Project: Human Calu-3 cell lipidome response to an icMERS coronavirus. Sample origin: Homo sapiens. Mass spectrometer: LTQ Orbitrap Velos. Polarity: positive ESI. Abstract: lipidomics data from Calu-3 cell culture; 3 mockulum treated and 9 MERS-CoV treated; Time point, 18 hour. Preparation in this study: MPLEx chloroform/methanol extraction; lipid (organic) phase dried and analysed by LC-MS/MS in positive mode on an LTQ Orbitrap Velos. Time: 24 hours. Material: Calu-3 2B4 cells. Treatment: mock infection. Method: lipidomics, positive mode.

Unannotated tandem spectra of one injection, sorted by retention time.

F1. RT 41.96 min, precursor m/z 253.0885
mass | RelativeIntensity
108.926 | 30
116.968 | 36
126.067 | 11
138.127 | 17
168.984 | 100
193.002 | 35
196.170 | 52
211.031 | 13
235.221 | 13
236.202 | 23

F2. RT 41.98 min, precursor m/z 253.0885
mass | RelativeIntensity
59.073 | 31
109.126 | 17
169.001 | 8
193.101 | 57
195.161 | 40
209.102 | 8
211.144 | 81
217.204 | 25
235.261 | 100
236.150 | 15

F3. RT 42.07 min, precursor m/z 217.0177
mass | RelativeIntensity
110.945 | 12
129.021 | 12
155.098 | 32
157.134 | 71
171.165 | 5
173.118 | 58
175.018 | 15
176.022 | 5
199.183 | 100
200.043 | 4

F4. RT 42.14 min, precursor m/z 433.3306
mass | RelativeIntensity
99.031 | 24
127.059 | 82
141.068 | 80
148.965 | 13
275.094 | 80
289.120 | 100
293.183 | 33
307.208 | 33

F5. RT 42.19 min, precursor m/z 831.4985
mass | RelativeIntensity
282.950 | 100
549.614 | 33
571.544 | 31
589.645 | 7

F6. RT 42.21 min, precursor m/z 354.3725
mass | RelativeIntensity
102.986 | 100
109.037 | 4
175.005 | 54
211.044 | 5
294.200 | 12
295.230 | 24
298.296 | 7
300.163 | 4
336.383 | 21
337.366 | 62

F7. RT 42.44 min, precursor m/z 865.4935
mass | RelativeIntensity
463.303 | 44
509.285 | 100
510.334 | 6
527.386 | 4
847.533 | 6

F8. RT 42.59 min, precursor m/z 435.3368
mass | RelativeIntensity
85.084 | 48
127.120 | 54
128.063 | 44
141.098 | 58
171.159 | 50
276.109 | 60
277.170 | 74
290.159 | 69
291.245 | 85
417.362 | 100

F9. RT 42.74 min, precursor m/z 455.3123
mass | RelativeIntensity
193.079 | 6
315.170 | 100
329.337 | 60
330.147 | 12
381.327 | 15
396.182 | 7
397.246 | 13
419.448 | 19
437.456 | 82
443.503 | 9

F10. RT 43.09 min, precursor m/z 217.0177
mass | RelativeIntensity
111.089 | 18
114.122 | 5
115.062 | 6
147.107 | 8
155.095 | 34
157.122 | 46
161.044 | 6
173.059 | 58
174.984 | 4
199.095 | 100

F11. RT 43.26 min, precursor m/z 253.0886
mass | RelativeIntensity
108.926 | 38
116.968 | 45
132.965 | 16
138.128 | 15
150.955 | 19
168.984 | 100
193.003 | 23
195.036 | 15
196.169 | 70
236.203 | 18

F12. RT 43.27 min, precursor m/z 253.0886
mass | RelativeIntensity
123.122 | 10
138.083 | 15
155.204 | 9
175.037 | 7
193.099 | 56
195.050 | 66
196.163 | 8
211.069 | 72
217.255 | 32
235.278 | 100

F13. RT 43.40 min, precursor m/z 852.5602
mass | RelativeIntensity
287.032 | 100
578.636 | 20
635.487 | 21
653.695 | 68
765.319 | 32
767.478 | 22
792.664 | 21
793.701 | 33
794.669 | 20
834.632 | 29

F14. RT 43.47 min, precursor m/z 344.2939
mass | RelativeIntensity
106.090 | 20
207.058 | 14
244.241 | 13
255.303 | 30
271.072 | 26
282.310 | 42
321.393 | 11
326.397 | 50
327.226 | 100
329.356 | 7

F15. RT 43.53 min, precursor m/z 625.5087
mass | RelativeIntensity
201.073 | 11
331.281 | 11
387.243 | 55
425.435 | 9
513.398 | 10
565.472 | 10
568.409 | 17
569.461 | 100
607.561 | 42
608.378 | 19

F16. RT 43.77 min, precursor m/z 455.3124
mass | RelativeIntensity
311.299 | 18
315.221 | 82
323.309 | 12
329.272 | 100
330.233 | 13
371.386 | 14
385.299 | 14
395.446 | 14
409.782 | 18
436.830 | 55

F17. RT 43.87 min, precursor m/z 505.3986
mass | RelativeIntensity
251.240 | 8
255.315 | 8
291.267 | 8
350.924 | 10
445.424 | 38
447.425 | 13
469.429 | 8
487.521 | 100
488.465 | 61
497.311 | 44

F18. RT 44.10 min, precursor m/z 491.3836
mass | RelativeIntensity
155.124 | 27
365.229 | 8
417.434 | 19
431.457 | 21
433.449 | 9
445.269 | 10
446.303 | 23
455.532 | 22
473.443 | 100
474.496 | 20

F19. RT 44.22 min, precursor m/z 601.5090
mass | RelativeIntensity
203.178 | 4
204.263 | 4
269.288 | 3
313.327 | 53
314.307 | 100
315.301 | 66
583.557 | 7

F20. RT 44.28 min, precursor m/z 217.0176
mass | RelativeIntensity
89.058 | 5
95.089 | 6
117.142 | 17
155.115 | 70
157.122 | 100
158.022 | 13
173.196 | 82
199.190 | 98
200.034 | 11

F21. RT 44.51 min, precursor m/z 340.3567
mass | RelativeIntensity
96.933 | 64
129.141 | 79
137.098 | 74
183.183 | 41
193.175 | 59
212.233 | 54
233.297 | 75
241.252 | 49
281.213 | 100
295.214 | 52

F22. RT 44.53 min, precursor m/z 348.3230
mass | RelativeIntensity
149.015 | 15
177.133 | 15
230.112 | 72
262.954 | 14
288.222 | 28
290.228 | 42
304.333 | 22
313.235 | 39
329.377 | 32
340.226 | 100

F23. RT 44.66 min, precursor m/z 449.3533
mass | RelativeIntensity
85.029 | 38
141.024 | 82
142.034 | 53
289.197 | 25
290.137 | 42
291.132 | 44
307.176 | 22
308.183 | 100
309.166 | 97
431.462 | 62

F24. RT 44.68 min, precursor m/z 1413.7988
mass | RelativeIntensity
696.299 | 19
697.332 | 10
900.689 | 8
901.710 | 22
902.715 | 6
1047.794 | 9
1250.856 | 7
1266.021 | 16
1266.838 | 100
1267.785 | 55

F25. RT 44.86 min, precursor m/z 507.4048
mass | RelativeIntensity
142.840 | 53
253.274 | 67
286.918 | 48
455.164 | 44
489.476 | 100

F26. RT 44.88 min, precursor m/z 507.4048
mass | RelativeIntensity
224.965 | 9
251.192 | 6
253.207 | 11
263.257 | 8
271.141 | 9
433.461 | 8
447.531 | 10
471.547 | 8
489.521 | 100
490.575 | 14

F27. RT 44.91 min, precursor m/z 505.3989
mass | RelativeIntensity
143.105 | 12
360.357 | 7
379.441 | 12
411.376 | 11
421.265 | 11
469.553 | 16
487.524 | 100
488.514 | 25
496.711 | 33
497.505 | 7

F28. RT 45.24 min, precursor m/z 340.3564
mass | RelativeIntensity
121.146 | 8
150.123 | 9
152.109 | 8
206.251 | 9
266.302 | 11
280.134 | 13
283.333 | 7
319.395 | 13
322.377 | 100
323.298 | 14

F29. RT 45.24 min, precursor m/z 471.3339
mass | RelativeIntensity
171.005 | 4
172.009 | 2
189.016 | 2
329.172 | 18
330.175 | 37
331.178 | 7
471.334 | 100

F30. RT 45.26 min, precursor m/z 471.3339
mass | RelativeIntensity
270.217 | 4
271.303 | 8
327.354 | 4
329.266 | 50
330.239 | 100
331.274 | 29
435.504 | 6
452.554 | 7
453.434 | 25
454.545 | 16

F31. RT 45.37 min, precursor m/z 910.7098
mass | RelativeIntensity
283.019 | 100
284.022 | 47
285.024 | 55
340.294 | 7
626.515 | 6
628.530 | 8
650.509 | 8
679.574 | 5
696.730 | 5
826.443 | 6

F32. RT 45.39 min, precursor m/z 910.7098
mass | RelativeIntensity
283.031 | 25
284.100 | 14
285.083 | 13
628.801 | 14
648.679 | 50
649.583 | 41
650.642 | 100
700.736 | 14
826.630 | 16
892.885 | 10

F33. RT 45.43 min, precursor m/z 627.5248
mass | RelativeIntensity
203.161 | 4
269.267 | 5
270.239 | 9
339.296 | 61
340.293 | 100
341.307 | 75
344.376 | 4
609.598 | 5

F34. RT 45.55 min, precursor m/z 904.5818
mass | RelativeIntensity
283.001 | 15
287.125 | 100
605.614 | 12
623.333 | 14
626.575 | 19
641.646 | 14
648.434 | 14
817.741 | 24
845.684 | 16
887.428 | 23

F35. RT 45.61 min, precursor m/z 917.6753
mass | RelativeIntensity
469.422 | 56
470.407 | 100
471.405 | 56

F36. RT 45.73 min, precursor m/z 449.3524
mass | RelativeIntensity
85.025 | 38
86.042 | 20
99.103 | 29
141.009 | 100
142.024 | 71
289.056 | 28
290.126 | 71
291.114 | 78
308.152 | 44
309.172 | 50

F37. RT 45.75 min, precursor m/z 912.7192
mass | RelativeIntensity
369.387 | 19
386.273 | 11
469.339 | 23
651.737 | 44
652.746 | 100
657.706 | 11
825.791 | 36
826.525 | 13
827.686 | 44
881.448 | 11

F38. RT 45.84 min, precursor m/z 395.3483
mass | RelativeIntensity
109.126 | 33
123.085 | 46
125.141 | 26
136.918 | 33
149.121 | 23
165.120 | 22
171.209 | 38
233.246 | 28
359.364 | 100
378.389 | 67

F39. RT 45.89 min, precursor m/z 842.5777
mass | RelativeIntensity
487.290 | 29
518.616 | 26
657.752 | 100
662.496 | 38
700.582 | 46
702.638 | 41
723.755 | 38
757.605 | 25
783.625 | 37
824.566 | 28

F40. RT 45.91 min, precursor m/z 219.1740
mass | RelativeIntensity
72.937 | 6
92.949 | 4
159.194 | 13
173.093 | 26
177.060 | 12
196.058 | 5
201.207 | 100
202.124 | 7
203.146 | 55
204.117 | 18

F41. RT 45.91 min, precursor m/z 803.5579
mass | RelativeIntensity
184.073 | 91
185.076 | 7
219.174 | 100
220.177 | 72
221.180 | 16

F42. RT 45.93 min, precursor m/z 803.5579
mass | RelativeIntensity
203.071 | 8
204.096 | 5
219.116 | 100
220.091 | 77
221.095 | 20
730.608 | 5
785.301 | 7
786.531 | 28

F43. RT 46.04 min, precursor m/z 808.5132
mass | RelativeIntensity
152.007 | 89
219.174 | 61
220.178 | 31
241.156 | 46
242.160 | 24
370.174 | 100
371.177 | 71
588.341 | 18
589.344 | 44
808.514 | 43

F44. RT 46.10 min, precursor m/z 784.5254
mass | RelativeIntensity
146.981 | 5
184.073 | 100
203.141 | 5
207.998 | 8
219.175 | 14
220.178 | 7
313.273 | 22
460.254 | 4
599.502 | 22
601.512 | 4

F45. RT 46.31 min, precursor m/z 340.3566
mass | RelativeIntensity
88.090 | 29
102.082 | 30
111.048 | 20
125.106 | 22
135.079 | 33
150.040 | 21
248.252 | 42
266.289 | 100
305.294 | 21
323.361 | 46

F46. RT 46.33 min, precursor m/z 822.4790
mass | RelativeIntensity
459.329 | 72
460.375 | 59
483.267 | 56
484.387 | 83
509.310 | 35
604.506 | 53
623.564 | 100
637.724 | 27
763.685 | 65
803.682 | 26

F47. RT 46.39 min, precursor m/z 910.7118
mass | RelativeIntensity
626.306 | 44
650.594 | 56
651.772 | 48
711.803 | 60
788.987 | 44
791.726 | 100
823.595 | 46
826.606 | 96
850.351 | 63
892.652 | 46

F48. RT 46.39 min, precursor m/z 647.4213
mass | RelativeIntensity
479.235 | 10
535.297 | 69
591.359 | 100
647.422 | 69

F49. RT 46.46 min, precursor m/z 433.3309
mass | RelativeIntensity
85.088 | 41
99.022 | 16
127.037 | 61
141.146 | 67
148.955 | 55
275.120 | 100
289.139 | 87
293.181 | 24
307.266 | 27
416.456 | 16

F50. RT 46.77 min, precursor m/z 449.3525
mass | RelativeIntensity
85.028 | 31
99.037 | 22
141.039 | 77
142.054 | 69
143.037 | 17
289.070 | 38
290.147 | 100
291.125 | 99
308.167 | 16
309.229 | 23

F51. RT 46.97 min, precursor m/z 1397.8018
mass | RelativeIntensity
696.340 | 17
697.350 | 17
884.750 | 9
885.722 | 19
886.812 | 5
1234.970 | 9
1235.917 | 6
1249.860 | 11
1250.875 | 100
1251.863 | 46

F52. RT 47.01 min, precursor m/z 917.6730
mass | RelativeIntensity
469.400 | 67
470.403 | 100
471.395 | 66

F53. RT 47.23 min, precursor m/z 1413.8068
mass | RelativeIntensity
550.180 | 7
552.191 | 4
696.384 | 21
740.676 | 5
886.739 | 7
902.672 | 20
1048.834 | 13
1251.951 | 8
1267.807 | 100
1268.921 | 19

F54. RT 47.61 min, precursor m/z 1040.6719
mass | RelativeIntensity
518.589 | 24
536.601 | 63
554.544 | 16
683.873 | 8
693.329 | 5
698.670 | 9
739.939 | 8
860.792 | 24
1010.699 | 6
1022.672 | 100

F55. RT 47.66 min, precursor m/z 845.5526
mass | RelativeIntensity
120.966 | 27
184.073 | 39
195.003 | 13
264.268 | 41
265.271 | 27
341.304 | 55
385.274 | 38
407.255 | 55
461.263 | 35
505.231 | 100

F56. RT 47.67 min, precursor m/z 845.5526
mass | RelativeIntensity
265.310 | 4
269.286 | 5
461.255 | 12
503.700 | 7
505.224 | 57
520.775 | 4
559.482 | 7
585.645 | 100
660.642 | 7
827.401 | 6

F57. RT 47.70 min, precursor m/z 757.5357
mass | RelativeIntensity
98.984 | 5
135.116 | 6
155.010 | 60
184.073 | 50
185.077 | 11
195.002 | 8
247.244 | 7
265.252 | 11
278.212 | 5
339.289 | 100

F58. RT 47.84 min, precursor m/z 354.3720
mass | RelativeIntensity
102.081 | 4
102.981 | 100
153.113 | 5
175.056 | 57
267.050 | 10
297.183 | 5
336.408 | 33
337.246 | 50
339.301 | 3
345.705 | 8

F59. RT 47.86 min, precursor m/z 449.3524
mass | RelativeIntensity
85.013 | 33
141.059 | 92
142.106 | 59
148.953 | 49
149.957 | 36
289.122 | 38
290.162 | 100
291.163 | 98
308.221 | 48
309.216 | 58

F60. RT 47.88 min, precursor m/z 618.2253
mass | RelativeIntensity
253.185 | 21
311.288 | 19
333.330 | 19
503.503 | 18
557.558 | 25
559.628 | 29
583.783 | 27
599.640 | 100
600.624 | 100
601.591 | 40

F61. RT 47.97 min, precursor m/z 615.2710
mass | RelativeIntensity
239.302 | 45
240.281 | 12
328.387 | 10
340.226 | 12
341.174 | 7
342.182 | 22
538.370 | 3
555.713 | 3
596.607 | 8
598.208 | 100

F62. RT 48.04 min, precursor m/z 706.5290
mass | RelativeIntensity
183.990 | 100
185.004 | 23
185.975 | 10
688.688 | 3

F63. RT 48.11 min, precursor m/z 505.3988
mass | RelativeIntensity
349.190 | 22
393.186 | 21
427.509 | 23
445.692 | 28
447.451 | 28
459.529 | 28
486.518 | 34
488.537 | 100
496.413 | 59
497.041 | 86

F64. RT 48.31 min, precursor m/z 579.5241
mass | RelativeIntensity
149.071 | 11
239.246 | 41
240.228 | 39
247.229 | 20
248.250 | 20
265.256 | 100
266.230 | 90
321.286 | 27
322.309 | 35
504.574 | 26

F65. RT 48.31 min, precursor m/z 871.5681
mass | RelativeIntensity
109.100 | 8
184.074 | 23
261.038 | 13
283.019 | 100
313.253 | 13
343.259 | 9
505.232 | 12
589.518 | 17
611.543 | 54
808.111 | 9

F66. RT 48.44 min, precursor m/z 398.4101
mass | RelativeIntensity
95.085 | 84
101.079 | 67
140.985 | 78
227.177 | 83
251.208 | 66
272.716 | 99
273.877 | 76
309.282 | 100
370.408 | 75

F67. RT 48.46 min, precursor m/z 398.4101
mass | RelativeIntensity
128.007 | 10
199.016 | 26
298.263 | 20
299.132 | 100
335.330 | 16
341.414 | 11
350.341 | 9
355.163 | 11
363.383 | 12
381.416 | 55

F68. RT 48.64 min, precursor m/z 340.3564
mass | RelativeIntensity
95.107 | 12
97.106 | 20
109.108 | 13
135.136 | 30
155.007 | 14
166.199 | 17
219.156 | 21
248.278 | 20
266.318 | 100
322.378 | 42

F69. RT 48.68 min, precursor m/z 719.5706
mass | RelativeIntensity
183.963 | 100
184.891 | 4
701.527 | 17

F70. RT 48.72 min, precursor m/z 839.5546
mass | RelativeIntensity
184.185 | 27
478.418 | 22
481.370 | 15
501.459 | 18
579.744 | 16
583.556 | 16
637.708 | 12
654.654 | 58
780.891 | 13
821.857 | 100

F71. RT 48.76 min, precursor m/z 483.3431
mass | RelativeIntensity
183.139 | 4
216.183 | 15
267.294 | 3
329.218 | 23
330.242 | 3
343.193 | 19
344.308 | 4
465.472 | 100
466.457 | 11

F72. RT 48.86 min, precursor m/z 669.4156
mass | RelativeIntensity
283.288 | 17
311.357 | 16
544.655 | 15
571.738 | 13
609.514 | 16
611.473 | 100
624.600 | 25
633.653 | 26
650.975 | 27
651.730 | 80

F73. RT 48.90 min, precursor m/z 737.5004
mass | RelativeIntensity
183.959 | 98
482.473 | 52
483.499 | 64
552.662 | 100
596.452 | 91
639.621 | 28
678.637 | 20
718.680 | 19
719.648 | 27
720.733 | 20

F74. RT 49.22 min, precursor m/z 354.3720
mass | RelativeIntensity
102.992 | 100
174.966 | 44
256.194 | 3
267.007 | 7
319.201 | 5
336.358 | 72
337.400 | 35

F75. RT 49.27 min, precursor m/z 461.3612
mass | RelativeIntensity
85.015 | 31
99.014 | 41
113.006 | 11
141.019 | 76
148.945 | 16
155.072 | 65
289.077 | 100
303.156 | 82
307.161 | 36
321.196 | 36

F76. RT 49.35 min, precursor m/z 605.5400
mass | RelativeIntensity
247.161 | 21
248.176 | 19
265.173 | 93
266.223 | 100
267.218 | 20
321.317 | 14
322.257 | 27
530.563 | 20
531.592 | 19
587.555 | 19

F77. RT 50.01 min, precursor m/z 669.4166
mass | RelativeIntensity
208.774 | 5
238.253 | 7
250.253 | 100
251.256 | 36
264.269 | 19
265.271 | 8
268.263 | 6
499.236 | 32
555.304 | 29
611.361 | 6

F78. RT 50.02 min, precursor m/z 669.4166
mass | RelativeIntensity
250.183 | 100
251.261 | 25
264.315 | 29
490.515 | 19
491.730 | 8
506.572 | 29
507.672 | 26
611.454 | 70
650.819 | 16
651.766 | 45

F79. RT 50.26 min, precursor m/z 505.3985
mass | RelativeIntensity
197.162 | 5
221.178 | 5
341.357 | 12
417.259 | 5
445.530 | 13
447.343 | 11
455.872 | 4
487.431 | 100
488.389 | 12
496.976 | 4

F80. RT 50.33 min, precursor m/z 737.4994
mass | RelativeIntensity
184.022 | 100
185.059 | 13
596.602 | 5
639.522 | 39
678.680 | 5
679.596 | 16
719.813 | 6
720.509 | 4

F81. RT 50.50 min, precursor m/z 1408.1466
mass | RelativeIntensity
703.153 | 5
703.783 | 87
704.695 | 100
705.665 | 18
717.726 | 4
718.725 | 4
886.204 | 5
886.869 | 48
887.783 | 68
888.746 | 17

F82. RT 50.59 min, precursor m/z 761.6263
mass | RelativeIntensity
183.996 | 100
185.070 | 15
523.192 | 4
576.623 | 10
702.515 | 5
703.652 | 6
743.722 | 5

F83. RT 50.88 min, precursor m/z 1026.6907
mass | RelativeIntensity
522.635 | 34
540.631 | 100
702.819 | 18
864.748 | 28

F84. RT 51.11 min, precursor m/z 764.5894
mass | RelativeIntensity
184.009 | 8
577.626 | 4
578.634 | 7
579.608 | 27
623.615 | 33
666.579 | 3
706.636 | 100

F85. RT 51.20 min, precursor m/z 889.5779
mass | RelativeIntensity
184.073 | 100
271.242 | 7
289.251 | 14
317.066 | 9
341.304 | 10
345.278 | 14
463.101 | 5
482.318 | 5
597.922 | 5
629.548 | 20

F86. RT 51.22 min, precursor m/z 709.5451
mass | RelativeIntensity
184.073 | 100
185.077 | 31
186.078 | 20

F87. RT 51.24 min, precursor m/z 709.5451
mass | RelativeIntensity
183.987 | 100
184.965 | 33
185.977 | 18

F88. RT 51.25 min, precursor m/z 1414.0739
mass | RelativeIntensity
706.677 | 86
707.588 | 100
708.562 | 17
720.634 | 12
721.629 | 13
889.632 | 4
890.644 | 7
1353.993 | 4

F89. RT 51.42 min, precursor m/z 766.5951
mass | RelativeIntensity
183.993 | 23
583.523 | 18
624.649 | 9
625.627 | 61
707.569 | 100
708.705 | 100
748.685 | 7
749.670 | 4

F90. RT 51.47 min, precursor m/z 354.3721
mass | RelativeIntensity
83.109 | 32
103.011 | 71
170.176 | 32
172.224 | 32
186.176 | 52
200.167 | 100
226.262 | 30
228.259 | 39
298.232 | 38
336.400 | 55

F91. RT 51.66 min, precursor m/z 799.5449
mass | RelativeIntensity
339.334 | 3
341.389 | 3
433.248 | 5
441.322 | 4
443.282 | 4
459.277 | 99
460.490 | 3
461.300 | 100
487.311 | 8
781.622 | 16

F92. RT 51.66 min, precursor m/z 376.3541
mass | RelativeIntensity
220.271 | 18
252.741 | 15
252.749 | 15
293.187 | 37
302.186 | 58
376.355 | 100

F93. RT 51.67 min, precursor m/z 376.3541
mass | RelativeIntensity
111.014 | 16
138.094 | 13
257.211 | 21
292.358 | 11
293.280 | 13
298.304 | 16
335.288 | 8
339.855 | 17
350.200 | 8
359.419 | 100

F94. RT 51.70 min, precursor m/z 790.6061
mass | RelativeIntensity
183.969 | 19
603.572 | 5
604.586 | 8
605.592 | 58
649.582 | 35
730.550 | 4
731.695 | 8
732.611 | 100
772.670 | 5

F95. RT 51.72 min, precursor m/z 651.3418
mass | RelativeIntensity
277.190 | 15
295.264 | 100
322.000 | 55
341.363 | 7
632.296 | 6
634.197 | 96
634.849 | 3

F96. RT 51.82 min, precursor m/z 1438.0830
mass | RelativeIntensity
706.626 | 92
720.658 | 12
732.655 | 100
746.673 | 13
889.715 | 6
915.691 | 6
1379.134 | 6

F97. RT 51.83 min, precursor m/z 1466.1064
mass | RelativeIntensity
732.651 | 84
733.626 | 100
734.643 | 21
746.648 | 12
747.641 | 13
748.666 | 4
915.688 | 4
916.703 | 6
1406.036 | 5

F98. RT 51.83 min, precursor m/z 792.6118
mass | RelativeIntensity
124.999 | 5
146.982 | 22
184.073 | 100
185.077 | 9
587.503 | 9
609.485 | 14

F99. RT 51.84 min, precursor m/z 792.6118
mass | RelativeIntensity
184.018 | 11
607.776 | 7
609.647 | 13
651.589 | 13
732.803 | 6
733.658 | 65
734.675 | 100
735.314 | 3
774.729 | 5

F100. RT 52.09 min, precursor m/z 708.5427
mass | RelativeIntensity
125.000 | 7
184.073 | 100
185.077 | 25
186.078 | 10

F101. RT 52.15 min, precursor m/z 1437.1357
mass | RelativeIntensity
705.610 | 62
719.656 | 3
732.582 | 100
746.606 | 9
915.634 | 88

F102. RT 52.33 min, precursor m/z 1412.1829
mass | RelativeIntensity
705.121 | 6
705.782 | 89
706.721 | 100
707.703 | 12
719.721 | 3
720.725 | 4
888.755 | 39
889.771 | 62
890.762 | 9

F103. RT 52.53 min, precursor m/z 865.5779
mass | RelativeIntensity
561.702 | 11
583.436 | 18
605.723 | 14
606.697 | 92
655.832 | 20
681.675 | 34
808.840 | 25
848.859 | 100
850.934 | 19
861.782 | 12

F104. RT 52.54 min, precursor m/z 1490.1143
mass | RelativeIntensity
732.664 | 93
746.694 | 12
758.664 | 100
772.686 | 14
915.798 | 5
941.705 | 6
1431.165 | 5

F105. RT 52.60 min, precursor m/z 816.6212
mass | RelativeIntensity
184.054 | 23
617.686 | 5
629.618 | 11
630.675 | 15
631.620 | 100
718.732 | 3
757.594 | 8
758.711 | 28
798.831 | 5
799.735 | 5

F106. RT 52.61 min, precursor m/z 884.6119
mass | RelativeIntensity
184.215 | 32
293.267 | 32
504.525 | 41
602.509 | 30
606.839 | 34
630.530 | 36
824.705 | 100
826.712 | 53
848.746 | 36
866.988 | 57

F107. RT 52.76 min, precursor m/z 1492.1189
mass | RelativeIntensity
732.664 | 83
733.663 | 91
734.671 | 22
746.671 | 11
747.671 | 12
758.680 | 82
759.695 | 100
760.680 | 24
772.724 | 12
773.715 | 13

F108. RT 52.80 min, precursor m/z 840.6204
mass | RelativeIntensity
641.735 | 4
653.605 | 7
654.659 | 10
655.632 | 100
782.608 | 36

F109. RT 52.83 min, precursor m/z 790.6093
mass | RelativeIntensity
184.004 | 82
524.461 | 8
591.630 | 29
603.764 | 5
604.694 | 7
605.655 | 80
649.617 | 8
730.695 | 12
731.732 | 6
732.646 | 100

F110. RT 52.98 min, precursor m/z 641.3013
mass | RelativeIntensity
267.251 | 94
340.037 | 43
623.118 | 9
624.288 | 100

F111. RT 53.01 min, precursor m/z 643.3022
mass | RelativeIntensity
267.223 | 66
268.185 | 21
269.305 | 29
285.308 | 10
339.935 | 8
341.201 | 25
342.052 | 21
359.345 | 19
625.707 | 36
626.354 | 100

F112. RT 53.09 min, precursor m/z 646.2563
mass | RelativeIntensity
211.232 | 23
341.291 | 24
343.381 | 47
360.391 | 49
362.302 | 22
587.532 | 26
609.962 | 22
627.757 | 59
628.659 | 100
629.668 | 40

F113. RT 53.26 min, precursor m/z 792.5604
mass | RelativeIntensity
184.037 | 18
605.689 | 12
606.730 | 22
607.690 | 100
649.681 | 4
650.663 | 15
651.648 | 43

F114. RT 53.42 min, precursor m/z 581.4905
mass | RelativeIntensity
267.205 | 11
279.214 | 100
283.244 | 8
284.998 | 7
489.513 | 10
523.507 | 13
525.346 | 8
562.898 | 13
563.604 | 38
564.600 | 10

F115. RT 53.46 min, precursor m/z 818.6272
mass | RelativeIntensity
184.002 | 27
605.714 | 6
607.772 | 10
632.825 | 15
633.681 | 100
649.611 | 16
720.644 | 6
759.712 | 11
760.835 | 11
800.804 | 7

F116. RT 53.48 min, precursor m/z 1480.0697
mass | RelativeIntensity
720.687 | 43
721.679 | 69
722.730 | 64
723.710 | 14
758.753 | 45
759.678 | 80
760.761 | 100
761.656 | 28
772.891 | 13
773.905 | 11

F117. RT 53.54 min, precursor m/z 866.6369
mass | RelativeIntensity
655.766 | 14
681.714 | 53
779.787 | 3
781.738 | 6
784.712 | 4
806.888 | 4
807.845 | 14
808.723 | 100
809.385 | 4
848.629 | 14

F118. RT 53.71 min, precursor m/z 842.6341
mass | RelativeIntensity
183.999 | 46
631.787 | 4
655.699 | 11
656.735 | 15
657.688 | 100
783.648 | 6
784.718 | 25
824.818 | 5
